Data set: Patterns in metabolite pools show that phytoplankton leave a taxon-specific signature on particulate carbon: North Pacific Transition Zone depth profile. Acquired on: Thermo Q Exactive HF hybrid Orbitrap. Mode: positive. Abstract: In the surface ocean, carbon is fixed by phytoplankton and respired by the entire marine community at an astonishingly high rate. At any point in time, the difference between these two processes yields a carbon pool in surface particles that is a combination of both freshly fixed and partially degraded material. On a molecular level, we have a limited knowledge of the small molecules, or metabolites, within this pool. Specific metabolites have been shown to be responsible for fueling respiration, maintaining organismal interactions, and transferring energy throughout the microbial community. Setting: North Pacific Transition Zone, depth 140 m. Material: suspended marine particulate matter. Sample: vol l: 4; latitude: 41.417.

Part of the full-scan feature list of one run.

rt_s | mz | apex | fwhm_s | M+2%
190 | 383.218 | 4.7e5 | 361 | -
196 | 234.918 | 2.5e5 | 55 | -
198 | 324.846 | 6.6e5 | 39 | 50
198 | 442.869 | 2.5e5 | 55 | -
199 | 233.915 | 4.8e6 | 54 | -
199 | 322.847 | 5.1e5 | 38 | -
199 | 144.982 | 1.1e7 | 198 | 45
199 | 235.913 | 4.3e6 | 55 | 23
199 | 353.936 | 2.4e6 | 105 | -
199 | 355.934 | 1.1e6 | 105 | -
199 | 444.867 | 2.4e5 | 53 | -
220 | 170.100 | 2.6e5 | 9 | -
222 | 171.084 | 1.0e7 | 7 | 1
222 | 153.074 | 5.7e6 | 7 | -
222 | 292.014 | 4.5e5 | 418 | -
223 | 150.112 | 9.0e5 | 7 | 4
223 | 172.091 | 5.2e5 | 7 | -
223 | 154.080 | 3.7e5 | 6 | -
225 | 61.040 | 9.9e5 | 244 | -
225 | 111.092 | 5.0e5 | 19 | -
227 | 121.040 | 5.3e5 | 29 | -
227 | 139.050 | 4.3e5 | 29 | -
231 | 282.279 | 3.8e5 | 280 | -
231 | 181.127 | 2.9e5 | 11 | -
232 | 265.003 | 6.7e5 | 418 | -
260 | 270.134 | 3.2e5 | 32 | -
274 | 268.104 | 3.6e5 | 22 | -
285 | 136.062 | 2.8e6 | 17 | -
308 | 312.040 | 1.2e6 | 335 | -
312 | 125.082 | 6.1e5 | 128 | -
315 | 92.037 | 3.6e5 | 446 | -
317 | 444.270 | 3.9e5 | 261 | -
322 | 192.888 | 5.1e5 | 18 | -
322 | 165.008 | 3.3e5 | 33 | -
323 | 233.915 | 1.5e7 | 18 | 90
323 | 324.845 | 4.6e6 | 14 | 45
323 | 353.936 | 3.6e6 | 72 | 43
323 | 322.847 | 3.4e6 | 13 | -
323 | 237.911 | 3.0e6 | 18 | -
323 | 413.778 | 8.1e5 | 13 | 63
323 | 154.053 | 5.1e5 | 14 | -
323 | 194.886 | 4.3e5 | 16 | -
323 | 411.780 | 4.3e5 | 13 | -
323 | 328.842 | 3.4e5 | 13 | -
323 | 130.967 | 2.5e5 | 18 | -
324 | 144.982 | 2.1e7 | 33 | 45
324 | 103.956 | 4.1e5 | 29 | -
324 | 219.899 | 3.6e5 | 19 | -
324 | 221.897 | 3.1e5 | 17 | -
325 | 61.040 | 8.9e5 | 15 | -
325 | 442.869 | 6.1e5 | 24 | 89
335 | 138.055 | 1.7e7 | 22 | -
335 | 338.342 | 4.4e5 | 572 | -
336 | 181.102 | 6.4e5 | 26 | -
338 | 116.144 | 2.3e6 | 612 | -
338 | 139.058 | 1.3e6 | 22 | -
340 | 118.123 | 3.8e5 | 25 | -
348 | 61.040 | 1.1e6 | 50 | -
350 | 125.082 | 6.0e5 | 10 | -
353 | 241.154 | 2.5e5 | 427 | -
354 | 166.086 | 2.6e5 | 30 | -
354 | 276.196 | 2.5e5 | 525 | -
381 | 423.183 | 5.0e5 | 356 | -
388 | 125.082 | 6.2e5 | 57 | -
389 | 83.061 | 9.7e6 | 644 | -
389 | 136.087 | 2.8e5 | 499 | -
391 | 125.071 | 9.2e5 | 394 | -
395 | 109.076 | 5.3e5 | 84 | -
396 | 95.061 | 8.2e6 | 286 | -
397 | 61.040 | 9.3e5 | 22 | -
399 | 228.098 | 2.5e5 | 16 | -
400 | 130.159 | 4.5e5 | 587 | -
403 | 144.102 | 1.7e6 | 21 | -
403 | 137.046 | 1.2e6 | 25 | -
410 | 132.102 | 2.4e6 | 25 | -
410 | 125.082 | 5.4e5 | 9 | -
410 | 110.072 | 5.0e5 | 97 | -
412 | 61.040 | 8.4e5 | 5 | -
413 | 77.080 | 1.2e6 | 19 | -
414 | 76.076 | 3.8e7 | 20 | -
414 | 184.064 | 1.1e6 | 14 | 5
414 | 151.144 | 7.3e5 | 15 | -
415 | 96.064 | 4.8e5 | 175 | -
416 | 61.040 | 9.1e5 | 5 | -
422 | 112.051 | 2.4e6 | 13 | -
424 | 157.097 | 7.2e5 | 20 | -
428 | 61.040 | 1.1e6 | 20 | -
429 | 152.071 | 3.8e5 | 17 | -
430 | 125.082 | 5.1e5 | 14 | -
440 | 179.005 | 1.3e6 | 17 | -
440 | 273.148 | 8.3e5 | 365 | -
441 | 112.087 | 4.3e6 | 229 | -
441 | 109.076 | 5.5e5 | 77 | -
442 | 126.066 | 1.4e6 | 235 | -
442 | 61.040 | 1.0e6 | 9 | -
442 | 98.072 | 6.3e5 | 175 | -
442 | 322.847 | 3.1e5 | 52 | -
445 | 125.082 | 5.4e5 | 47 | -
446 | 186.124 | 1.5e6 | 129 | -
446 | 442.869 | 2.4e5 | 38 | -
447 | 118.086 | 2.0e8 | 17 | -
447 | 133.099 | 8.5e5 | 16 | -
448 | 119.083 | 8.5e5 | 16 | -
449 | 90.092 | 8.1e5 | 188 | -
449 | 87.094 | 3.0e5 | 17 | -
451 | 153.077 | 1.9e6 | 22 | 4
451 | 141.066 | 1.5e6 | 16 | -
451 | 131.118 | 2.5e5 | 476 | -
452 | 136.051 | 4.3e5 | 23 | -
453 | 204.123 | 4.3e5 | 20 | -
454 | 61.040 | 1.1e6 | 13 | -
455 | 95.044 | 3.2e5 | 39 | -
457 | 63.064 | 3.0e5 | 460 | -
458 | 92.037 | 3.1e5 | 7 | -
458 | 96.064 | 3.9e5 | 49 | -
462 | 84.081 | 9.5e5 | 187 | -
467 | 194.085 | 4.1e5 | 208 | -
469 | 139.143 | 4.9e5 | 16 | -
469 | 160.097 | 2.4e5 | 22 | -
470 | 114.559 | 5.4e5 | 85 | -
473 | 61.040 | 1.2e6 | 13 | -
476 | 61.040 | 1.3e6 | 16 | -
476 | 88.076 | 3.9e5 | 5 | -
479 | 138.055 | 1.3e7 | 14 | -
482 | 139.058 | 9.3e5 | 14 | -
483 | 62.061 | 9.8e6 | 554 | -
486 | 84.064 | 4.6e5 | 29 | -
490 | 175.108 | 4.2e5 | 14 | -
491 | 212.095 | 4.7e7 | 259 | 1
494 | 122.081 | 3.4e6 | 11 | -
494 | 104.071 | 1.6e6 | 191 | -
496 | 333.169 | 2.9e5 | 14 | -
497 | 143.081 | 1.2e6 | 15 | -
498 | 171.113 | 5.0e6 | 185 | -
498 | 275.091 | 8.3e5 | 109 | -
500 | 84.064 | 4.2e5 | 43 | -
501 | 92.037 | 3.0e5 | 179 | -
502 | 170.117 | 4.2e5 | 16 | -
504 | 96.064 | 2.7e5 | 70 | -
506 | 152.057 | 6.5e6 | 11 | -
506 | 162.112 | 1.7e6 | 17 | -
506 | 88.076 | 4.2e5 | 134 | -
506 | 129.102 | 3.4e5 | 93 | -
506 | 106.087 | 4.8e5 | 20 | -
506 | 125.082 | 4.1e5 | 54 | -
506 | 168.069 | 3.4e5 | 22 | -
508 | 139.050 | 4.4e5 | 10 | -
511 | 148.097 | 7.4e5 | 33 | -
511 | 125.107 | 3.3e5 | 97 | -
511 | 146.117 | 3.0e5 | 16 | -
512 | 121.032 | 7.6e5 | 14 | -
515 | 236.149 | 3.7e5 | 18 | -
516 | 99.056 | 6.3e5 | 54 | -
516 | 61.040 | 1.3e6 | 64 | -
516 | 126.137 | 7.6e5 | 23 | -
516 | 80.132 | 2.7e5 | 18 | -
521 | 160.097 | 1.1e6 | 16 | -
521 | 189.123 | 2.7e5 | 16 | -
522 | 180.102 | 1.2e6 | 14 | -
524 | 166.086 | 7.7e5 | 15 | -
529 | 281.908 | 6.0e5 | 26 | -
529 | 226.983 | 4.1e5 | 36 | -
529 | 339.833 | 3.2e5 | 22 | -
529 | 312.888 | 2.7e5 | 19 | -
530 | 310.890 | 2.9e5 | 19 | -
531 | 283.906 | 1.3e6 | 26 | 57
531 | 114.987 | 3.9e5 | 21 | -
531 | 341.831 | 3.7e5 | 22 | 39
531 | 605.744 | 2.7e5 | 18 | -
531 | 395.759 | 2.6e5 | 23 | -
532 | 397.757 | 4.5e5 | 23 | 71
532 | 116.985 | 3.8e5 | 21 | -
536 | 84.064 | 4.2e5 | 30 | -
536 | 227.980 | 4.0e6 | 36 | -
536 | 225.982 | 3.8e6 | 35 | -
537 | 184.956 | 3.8e5 | 37 | -
539 | 229.978 | 5.2e5 | 35 | -
542 | 186.954 | 4.1e5 | 36 | -
543 | 155.081 | 1.7e7 | 15 | -
543 | 122.108 | 8.4e5 | 5 | -
547 | 123.115 | 5.6e6 | 16 | -
547 | 116.071 | 2.3e6 | 16 | -
547 | 122.108 | 1.2e6 | 14 | -
547 | 121.102 | 3.1e5 | 15 | -
551 | 158.118 | 6.3e5 | 17 | -
551 | 77.110 | 3.5e5 | 15 | -
552 | 166.046 | 1.1e6 | 100 | -
552 | 101.071 | 6.7e5 | 26 | -
552 | 178.107 | 2.8e5 | 34 | -
552 | 97.992 | 2.5e5 | 45 | -
554 | 144.982 | 1.1e7 | 18 | 46
554 | 233.915 | 2.1e6 | 12 | 86
554 | 237.911 | 4.2e5 | 13 | -
554 | 129.102 | 3.9e5 | 77 | -
555 | 123.040 | 1.6e7 | 57 | -
555 | 124.041 | 2.1e6 | 50 | -
555 | 143.081 | 1.8e6 | 15 | -
555 | 82.014 | 4.5e5 | 51 | -
555 | 273.148 | 2.5e5 | 16 | -
555 | 167.068 | 2.5e5 | 45 | -
